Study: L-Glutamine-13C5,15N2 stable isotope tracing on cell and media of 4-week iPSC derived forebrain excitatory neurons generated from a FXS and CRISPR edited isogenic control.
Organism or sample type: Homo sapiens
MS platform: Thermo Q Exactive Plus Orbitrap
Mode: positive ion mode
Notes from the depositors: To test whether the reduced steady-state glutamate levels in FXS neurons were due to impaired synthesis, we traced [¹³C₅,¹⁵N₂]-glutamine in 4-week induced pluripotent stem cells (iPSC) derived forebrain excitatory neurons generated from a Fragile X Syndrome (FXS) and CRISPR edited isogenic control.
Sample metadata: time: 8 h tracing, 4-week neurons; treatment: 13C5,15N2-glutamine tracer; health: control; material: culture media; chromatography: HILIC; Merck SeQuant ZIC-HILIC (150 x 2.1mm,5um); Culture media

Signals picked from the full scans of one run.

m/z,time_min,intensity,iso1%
214.180,2.33,1.8e5,-
113.096,2.33,1.6e5,-
314.217,2.36,5.2e5,-
417.154,2.36,5.1e5,-
388.254,2.36,4.8e5,-
813.683,2.36,4.5e5,58
343.295,2.36,4.4e5,-
202.086,2.36,4.2e5,-
297.191,2.36,3.6e5,-
157.086,2.36,2.0e5,-
211.169,2.36,1.6e5,-
230.175,2.38,4.9e5,-
231.120,2.38,3.7e5,-
172.133,2.38,3.0e5,-
125.060,2.38,2.6e5,-
246.170,2.38,2.2e5,-
225.112,2.38,1.8e5,-
300.202,2.40,8.8e5,-
174.113,2.40,8.6e5,-
239.139,2.40,7.7e5,-
368.229,2.40,7.5e5,-
86.061,2.40,7.3e5,-
283.175,2.40,7.1e5,-
344.228,2.40,6.0e5,-
183.102,2.40,5.9e5,-
219.113,2.40,5.2e5,-
526.223,2.40,4.7e5,-
121.086,2.40,4.4e5,-
144.102,2.40,4.2e5,-
198.149,2.40,3.9e5,-
186.113,2.40,3.7e5,-
220.064,2.40,3.7e5,-
218.085,2.40,3.1e5,-
206.085,2.40,3.0e5,-
238.090,2.40,2.5e5,-
202.090,2.40,2.4e5,-
240.144,2.40,2.4e5,-
191.139,2.40,2.3e5,-
200.128,2.40,2.2e5,-
255.123,2.40,2.2e5,-
218.139,2.40,2.1e5,-
201.112,2.40,2.0e5,-
117.103,2.40,1.9e5,-
219.057,2.40,1.8e5,-
187.144,2.40,1.7e5,-
285.133,2.43,7.9e5,-
149.096,2.43,7.8e5,-
200.074,2.43,5.1e5,-
194.081,2.43,4.3e5,-
196.097,2.43,3.4e5,-
256.175,2.43,3.1e5,-
180.102,2.43,3.0e5,-
190.054,2.43,2.7e5,-
158.118,2.43,2.5e5,-
184.061,2.43,2.4e5,-
154.086,2.43,2.0e5,-
198.113,2.43,1.8e5,-
515.169,2.43,1.8e5,-
340.260,2.43,1.7e5,-
172.097,2.43,1.6e5,-
137.060,2.43,1.3e5,-
456.126,2.45,7.3e5,-
136.022,2.45,6.0e5,-
192.069,2.45,5.2e5,-
131.086,2.45,4.1e5,-
354.145,2.45,4.0e5,-
323.110,2.45,3.7e5,-
142.086,2.45,3.2e5,-
190.108,2.45,2.9e5,-
227.175,2.45,2.5e5,-
215.978,2.45,2.2e5,-
174.149,2.45,2.2e5,-
129.055,2.45,2.0e5,-
122.097,2.45,1.7e5,-
156.102,2.45,1.6e5,-
126.092,2.45,1.6e5,-
422.084,2.48,3.0e5,-
224.112,2.48,1.7e5,-
122.081,2.48,1.3e5,-
224.149,2.48,1.2e5,-
201.160,2.48,1.1e5,-
129.066,2.48,1.0e5,-
799.604,2.50,6.9e4,-
150.092,2.50,6.5e4,-
267.145,2.52,5.4e5,-
267.174,2.52,3.0e5,-
346.186,2.52,6.8e4,-
323.089,2.55,2.0e5,-
761.221,2.55,1.4e5,50
281.107,2.55,1.3e5,-
179.093,2.55,1.2e5,-
142.159,2.55,7.9e4,-
101.035,2.55,7.3e4,-
101.071,2.57,2.4e5,-
434.165,2.57,5.6e4,-
152.071,2.60,1.6e5,-
193.109,2.60,7.5e4,-
162.113,2.60,4.9e4,-
211.181,2.62,7.6e4,-
206.104,2.64,4.7e5,11
